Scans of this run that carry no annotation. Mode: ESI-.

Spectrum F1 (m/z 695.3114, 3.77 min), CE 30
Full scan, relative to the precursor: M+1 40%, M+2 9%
(695.3120, 100%) (653.3014, 3%) (205.1592, 1%) (654.3041, 1%)

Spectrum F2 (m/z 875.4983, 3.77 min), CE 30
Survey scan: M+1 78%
(239.2016, 100%) (875.5002, 20%) (239.2300, 8%) (168.0434, 6%) (301.2182, 5%) (239.0935, 5%) (539.6356, 5%) (111.9792, 5%) (528.9459, 5%) (195.7940, 5%) (338.2459, 4%)

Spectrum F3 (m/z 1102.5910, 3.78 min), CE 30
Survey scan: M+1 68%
(526.9359, 100%) (269.2502, 93%) (172.9310, 87%) (203.2106, 85%) (187.0016, 81%) (436.2030, 79%) (175.8985, 75%)

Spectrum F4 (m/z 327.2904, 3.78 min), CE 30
(59.0139, 100%) (309.2440, 51%) (216.0340, 41%) (58.9196, 34%) (91.0777, 34%)

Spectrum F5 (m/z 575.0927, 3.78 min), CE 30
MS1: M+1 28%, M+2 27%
(284.9748, 100%) (353.0369, 54%) (295.2647, 24%) (296.2684, 11%) (452.7313, 6%) (347.2040, 6%) (205.8060, 5%) (222.0142, 5%) (61.9884, 5%) (336.2887, 5%) (103.0628, 5%)

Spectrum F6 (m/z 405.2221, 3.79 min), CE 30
(87.0088, 100%) (99.0461, 81%) (249.2451, 67%) (214.2129, 66%) (54.0845, 63%) (60.0290, 62%)

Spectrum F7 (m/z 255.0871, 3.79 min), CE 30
(255.2327, 100%) (255.1990, 6%) (255.1625, 1%)

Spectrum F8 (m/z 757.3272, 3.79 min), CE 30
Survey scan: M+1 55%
(121.0293, 100%) (281.2496, 24%) (141.0163, 18%) (149.0962, 17%) (750.4244, 16%)

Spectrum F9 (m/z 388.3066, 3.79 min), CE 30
(59.0139, 100%) (328.2893, 63%) (78.8239, 26%) (109.2687, 26%) (62.1265, 25%) (96.4610, 25%) (97.0652, 23%)

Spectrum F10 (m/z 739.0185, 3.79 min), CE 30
(115.0409, 100%) (474.4171, 59%) (192.0173, 54%) (266.9888, 52%)

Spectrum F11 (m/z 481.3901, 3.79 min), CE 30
(59.0138, 100%) (87.0092, 62%) (61.9885, 54%) (309.1221, 52%) (192.8451, 48%) (309.3389, 46%)

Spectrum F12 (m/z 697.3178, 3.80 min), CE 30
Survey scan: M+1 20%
(570.4899, 100%) (348.3199, 93%) (340.2492, 89%) (195.1384, 85%) (329.6973, 81%)

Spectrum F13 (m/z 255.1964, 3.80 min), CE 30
(255.2329, 100%) (255.1993, 5%) (255.1615, 1%)

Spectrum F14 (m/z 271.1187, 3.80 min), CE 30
(271.1206, 100%) (59.0139, 40%) (87.0091, 32%) (139.8546, 21%) (200.9118, 21%) (66.0068, 20%) (115.0024, 18%)

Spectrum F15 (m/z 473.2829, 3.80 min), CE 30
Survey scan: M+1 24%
(473.2830, 100%) (59.0138, 11%) (87.0086, 4%) (334.6817, 4%) (397.1499, 3%) (407.8014, 3%) (110.8837, 3%) (110.9057, 3%)

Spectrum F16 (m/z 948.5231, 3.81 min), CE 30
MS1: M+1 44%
(301.2180, 100%) (650.5850, 97%) (269.2495, 97%) (187.8826, 88%) (472.9926, 81%) (140.9701, 79%) (356.7769, 77%) (168.0416, 76%) (100.9324, 76%) (139.8972, 75%) (131.0296, 74%)

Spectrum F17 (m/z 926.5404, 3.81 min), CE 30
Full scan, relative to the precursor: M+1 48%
(279.2331, 100%) (203.2605, 23%) (132.4337, 23%) (456.2699, 21%) (99.4574, 19%)

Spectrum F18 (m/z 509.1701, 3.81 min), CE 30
(493.1396, 100%) (509.1720, 34%) (425.0766, 31%) (59.0139, 17%) (491.4081, 14%) (293.0729, 10%) (126.8431, 9%) (335.8759, 9%) (196.8938, 9%)

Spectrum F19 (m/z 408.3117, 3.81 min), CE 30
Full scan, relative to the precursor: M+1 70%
(365.3476, 100%) (59.0141, 90%) (284.7951, 82%) (252.7204, 76%) (153.8704, 76%) (326.0318, 75%)

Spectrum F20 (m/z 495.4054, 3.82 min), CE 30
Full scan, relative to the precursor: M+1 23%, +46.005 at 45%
(495.4033, 100%) (59.0138, 22%) (392.5712, 11%) (120.6876, 10%) (52.6803, 10%) (377.9146, 10%)

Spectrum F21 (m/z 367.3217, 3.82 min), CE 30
(323.2954, 100%)

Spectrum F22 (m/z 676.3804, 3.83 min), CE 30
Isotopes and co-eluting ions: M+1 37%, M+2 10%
(141.0170, 100%) (377.9075, 6%) (112.9855, 6%) (253.6832, 5%)

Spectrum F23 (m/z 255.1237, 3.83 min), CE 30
(255.2328, 100%) (255.1995, 5%) (255.1613, 1%) (255.1226, 1%)

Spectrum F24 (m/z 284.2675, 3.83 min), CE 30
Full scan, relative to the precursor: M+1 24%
(284.2669, 100%) (59.0139, 15%) (127.0393, 7%)

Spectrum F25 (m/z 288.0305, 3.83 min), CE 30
(59.0138, 100%) (227.9734, 19%) (203.9738, 9%) (185.9639, 5%) (202.7791, 3%)

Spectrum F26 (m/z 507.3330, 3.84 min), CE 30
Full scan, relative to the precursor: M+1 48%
(59.0140, 100%) (463.4210, 32%) (116.8482, 29%) (236.2869, 28%)

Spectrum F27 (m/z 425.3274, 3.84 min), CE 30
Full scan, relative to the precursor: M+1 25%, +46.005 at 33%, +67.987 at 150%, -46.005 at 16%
(425.3232, 100%) (59.0143, 31%) (52.0757, 23%)

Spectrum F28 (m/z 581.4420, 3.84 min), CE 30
(283.2653, 100%) (508.3401, 26%) (296.2669, 17%) (497.1716, 17%) (368.0060, 16%)

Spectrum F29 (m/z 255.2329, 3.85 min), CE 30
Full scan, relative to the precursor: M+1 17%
(255.2329, 100%) (255.1997, 5%) (255.1617, 1%) (255.3036, 1%) (255.2868, 1%)

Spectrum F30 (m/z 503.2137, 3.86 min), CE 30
(427.0768, 100%) (59.0139, 81%) (503.2114, 51%) (147.9601, 27%) (347.0532, 25%)

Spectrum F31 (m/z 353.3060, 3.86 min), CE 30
(353.3099, 100%) (75.0087, 9%) (309.2420, 8%) (82.0231, 7%) (77.9878, 7%)

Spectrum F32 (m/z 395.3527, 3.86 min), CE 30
(395.3560, 100%) (61.9881, 19%) (89.9208, 13%) (50.9082, 12%)

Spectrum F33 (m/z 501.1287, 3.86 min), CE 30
(425.0782, 100%) (441.1099, 40%) (59.0140, 33%) (357.0145, 25%) (189.0970, 12%) (225.0080, 11%) (73.8799, 10%) (388.2567, 10%) (367.9974, 9%)

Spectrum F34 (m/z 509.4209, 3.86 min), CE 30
(493.1400, 100%) (509.4239, 73%) (425.0780, 35%) (494.1400, 20%) (426.0766, 10%) (59.0139, 10%) (293.0724, 7%) (419.9668, 7%) (73.0215, 6%)

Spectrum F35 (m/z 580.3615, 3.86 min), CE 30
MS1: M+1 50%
(184.7842, 100%) (61.9885, 98%) (203.9510, 79%) (138.8615, 78%) (308.1401, 76%)

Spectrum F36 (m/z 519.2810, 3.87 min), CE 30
(295.2644, 100%) (224.0704, 10%) (295.3068, 4%) (282.0564, 4%) (470.8160, 4%) (61.9886, 4%) (143.9122, 4%) (295.2203, 3%) (388.9449, 3%) (480.8445, 3%) (299.0305, 3%)

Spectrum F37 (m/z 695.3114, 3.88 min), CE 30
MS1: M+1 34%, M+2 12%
(695.3100, 100%) (513.2731, 16%) (431.6629, 15%) (263.9483, 14%) (378.6976, 14%) (88.0924, 13%)

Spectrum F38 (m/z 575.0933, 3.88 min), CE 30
(284.9744, 100%) (283.2642, 69%) (353.0368, 60%) (295.2644, 16%) (152.9967, 9%) (61.9886, 7%) (493.3115, 7%) (114.0555, 6%) (69.9247, 6%) (329.3968, 6%) (78.9595, 6%) (266.1838, 5%)

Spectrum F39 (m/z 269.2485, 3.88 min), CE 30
(269.2492, 100%) (59.0138, 12%)

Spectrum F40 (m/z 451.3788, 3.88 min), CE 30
(451.3828, 100%) (407.3529, 8%) (295.9449, 7%) (142.6033, 7%) (239.7104, 7%)

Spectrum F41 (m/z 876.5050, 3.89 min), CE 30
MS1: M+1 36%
(283.2655, 100%) (301.2177, 86%) (157.0896, 34%) (241.8201, 31%)

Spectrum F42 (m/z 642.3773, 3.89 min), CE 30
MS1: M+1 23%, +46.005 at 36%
(353.0378, 100%) (284.9745, 69%) (281.2476, 63%) (181.0866, 54%) (83.0500, 53%) (137.0976, 49%) (94.9968, 27%) (478.2973, 27%) (425.1270, 26%)

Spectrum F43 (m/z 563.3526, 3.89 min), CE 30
(277.1230, 100%) (303.2348, 98%) (121.0299, 61%) (127.0390, 44%) (136.9185, 44%) (373.9973, 44%) (87.0086, 43%) (410.1140, 41%) (217.9419, 36%)

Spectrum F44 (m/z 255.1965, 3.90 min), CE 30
(255.2329, 100%) (255.2001, 5%) (255.1617, 1%) (255.1239, 1%)

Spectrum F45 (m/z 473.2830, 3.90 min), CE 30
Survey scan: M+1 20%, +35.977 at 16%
(473.2829, 100%) (59.0139, 13%) (87.0087, 4%)

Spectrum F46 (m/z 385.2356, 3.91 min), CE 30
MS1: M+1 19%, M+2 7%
(303.2329, 100%) (59.0139, 12%) (385.2392, 4%) (87.0092, 2%) (59.9818, 2%)

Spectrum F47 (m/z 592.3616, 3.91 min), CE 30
(143.0716, 100%) (269.2488, 38%) (100.0767, 12%) (396.1715, 12%)

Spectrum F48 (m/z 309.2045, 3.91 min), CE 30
(227.2016, 100%) (187.2228, 12%) (243.2092, 10%)

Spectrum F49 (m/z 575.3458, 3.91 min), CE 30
(284.9741, 100%) (283.2646, 76%) (353.0370, 65%) (296.2684, 32%) (493.3149, 19%) (303.2331, 18%) (295.2646, 15%) (575.3476, 14%) (152.9959, 13%) (285.9747, 13%) (354.0376, 13%) (110.0190, 8%) (433.0455, 8%) (341.2226, 8%) (211.2127, 8%) (87.0091, 8%) (100.9337, 8%)

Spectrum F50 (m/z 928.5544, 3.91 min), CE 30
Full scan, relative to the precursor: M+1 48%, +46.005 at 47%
(281.2487, 100%) (854.5328, 40%) (152.9963, 26%) (279.2310, 22%) (401.9934, 22%) (212.9584, 19%)

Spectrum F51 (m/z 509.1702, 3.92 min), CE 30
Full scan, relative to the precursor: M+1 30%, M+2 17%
(493.1401, 100%) (425.0755, 41%) (509.1728, 25%) (293.0724, 14%) (494.1402, 8%) (491.4099, 5%) (219.0521, 4%) (59.0139, 4%) (465.4276, 4%) (361.1288, 3%) (394.1625, 2%) (425.9524, 2%) (66.9410, 2%)

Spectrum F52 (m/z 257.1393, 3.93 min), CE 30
(257.1411, 100%) (153.0928, 57%) (87.0086, 39%) (130.0060, 28%)

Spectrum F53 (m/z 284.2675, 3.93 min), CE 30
(284.2679, 100%) (234.5064, 9%) (68.7733, 8%) (143.6188, 8%) (86.1662, 7%) (123.5694, 7%) (251.1929, 7%) (82.4332, 7%) (141.4569, 7%) (75.3467, 7%) (70.7833, 7%)

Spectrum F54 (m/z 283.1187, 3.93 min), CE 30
(83.0506, 100%) (283.1186, 94%)

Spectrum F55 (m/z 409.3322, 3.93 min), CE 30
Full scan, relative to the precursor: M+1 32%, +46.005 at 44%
(380.5931, 100%) (61.9884, 95%) (66.9792, 87%)

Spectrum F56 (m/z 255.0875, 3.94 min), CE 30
(255.2328, 100%) (255.1999, 5%) (255.1613, 1%)

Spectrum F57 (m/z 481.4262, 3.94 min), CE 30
(284.2673, 100%) (283.2650, 36%) (59.0139, 19%) (61.9883, 15%) (452.3972, 12%) (62.0530, 9%) (113.0959, 9%)

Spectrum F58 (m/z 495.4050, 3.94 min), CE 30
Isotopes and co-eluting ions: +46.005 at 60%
(495.4034, 100%) (59.0140, 27%) (61.9884, 25%) (434.2902, 15%) (272.0526, 14%) (332.7007, 13%) (73.9720, 13%) (126.1522, 13%) (58.9923, 12%)

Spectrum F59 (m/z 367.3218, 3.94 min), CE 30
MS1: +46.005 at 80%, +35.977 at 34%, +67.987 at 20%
(323.3000, 100%) (330.0836, 90%) (81.1046, 83%)

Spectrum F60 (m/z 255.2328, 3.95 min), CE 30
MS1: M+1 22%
(255.2329, 100%) (255.1996, 5%) (255.1611, 1%) (255.2878, 1%) (255.3023, 1%)

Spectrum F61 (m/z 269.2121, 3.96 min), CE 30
(269.2128, 100%) (72.9931, 15%)

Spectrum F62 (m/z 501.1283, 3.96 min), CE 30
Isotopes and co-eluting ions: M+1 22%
(425.0775, 100%) (59.0139, 65%) (441.1064, 50%) (270.3344, 16%) (121.0301, 14%)

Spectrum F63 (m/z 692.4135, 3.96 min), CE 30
(115.0398, 100%) (295.2617, 35%) (692.4052, 22%) (86.4868, 20%) (86.5215, 20%) (72.7683, 19%) (153.2714, 17%)

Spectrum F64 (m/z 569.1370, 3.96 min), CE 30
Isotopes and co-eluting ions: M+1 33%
(569.1370, 100%) (353.0388, 63%) (421.1036, 18%) (553.1040, 14%) (384.1005, 9%) (311.3552, 9%) (284.9754, 8%) (354.0347, 8%) (61.9885, 8%)

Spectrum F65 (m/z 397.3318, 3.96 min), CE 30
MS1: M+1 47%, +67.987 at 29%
(397.3268, 100%) (59.0137, 22%) (379.3239, 20%) (339.2907, 14%) (276.2812, 14%) (150.8806, 13%) (87.9955, 12%)

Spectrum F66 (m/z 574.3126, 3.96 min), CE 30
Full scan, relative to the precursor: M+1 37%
(295.2651, 100%) (284.9742, 51%) (492.3120, 37%) (353.0370, 35%) (61.9882, 31%) (230.2286, 16%) (440.4771, 14%) (69.9305, 13%)

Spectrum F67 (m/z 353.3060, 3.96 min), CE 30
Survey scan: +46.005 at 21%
(353.3096, 100%) (59.0138, 16%) (105.5932, 8%) (83.1650, 8%) (281.1725, 8%) (165.2985, 7%) (94.6995, 7%)

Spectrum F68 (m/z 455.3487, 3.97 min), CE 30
(59.0141, 100%) (437.3661, 90%) (239.9435, 26%) (175.0921, 25%)

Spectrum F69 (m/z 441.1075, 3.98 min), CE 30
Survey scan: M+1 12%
(425.0773, 100%) (59.0138, 52%) (303.2337, 22%) (441.1068, 17%) (225.0098, 13%) (357.0141, 12%) (293.0717, 10%) (226.1485, 8%) (381.3437, 8%) (397.8993, 7%) (285.8665, 7%)

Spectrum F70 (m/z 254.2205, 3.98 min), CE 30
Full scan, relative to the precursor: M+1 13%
(254.2207, 100%) (107.5462, 1%) (220.1914, 1%) (182.3354, 1%)

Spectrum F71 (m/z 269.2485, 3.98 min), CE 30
(269.2499, 100%) (90.8649, 10%)

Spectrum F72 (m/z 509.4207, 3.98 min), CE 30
(493.1398, 100%) (425.0768, 41%) (509.4235, 40%) (494.1417, 21%) (284.2686, 21%) (293.0718, 9%) (426.0801, 7%) (491.4077, 5%) (59.0139, 4%) (283.2654, 4%) (61.9881, 4%)

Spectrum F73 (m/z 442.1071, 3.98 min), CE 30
(426.0792, 100%) (59.0138, 30%) (176.1003, 20%) (439.7982, 20%) (281.8305, 19%)

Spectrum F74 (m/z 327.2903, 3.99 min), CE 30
(59.0139, 100%) (327.2934, 70%) (113.0397, 20%)

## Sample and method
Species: Caenorhabditis elegans
Mass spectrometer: Thermo Orbitrap ID-X Tribrid
Method: negative mode lipidomics, C18
Medium: NGM plates with OP50, 51 mM NaCl
Genotype: wild type
Material: whole worms (day 1 adults)
Time: day 1 adult
Sample: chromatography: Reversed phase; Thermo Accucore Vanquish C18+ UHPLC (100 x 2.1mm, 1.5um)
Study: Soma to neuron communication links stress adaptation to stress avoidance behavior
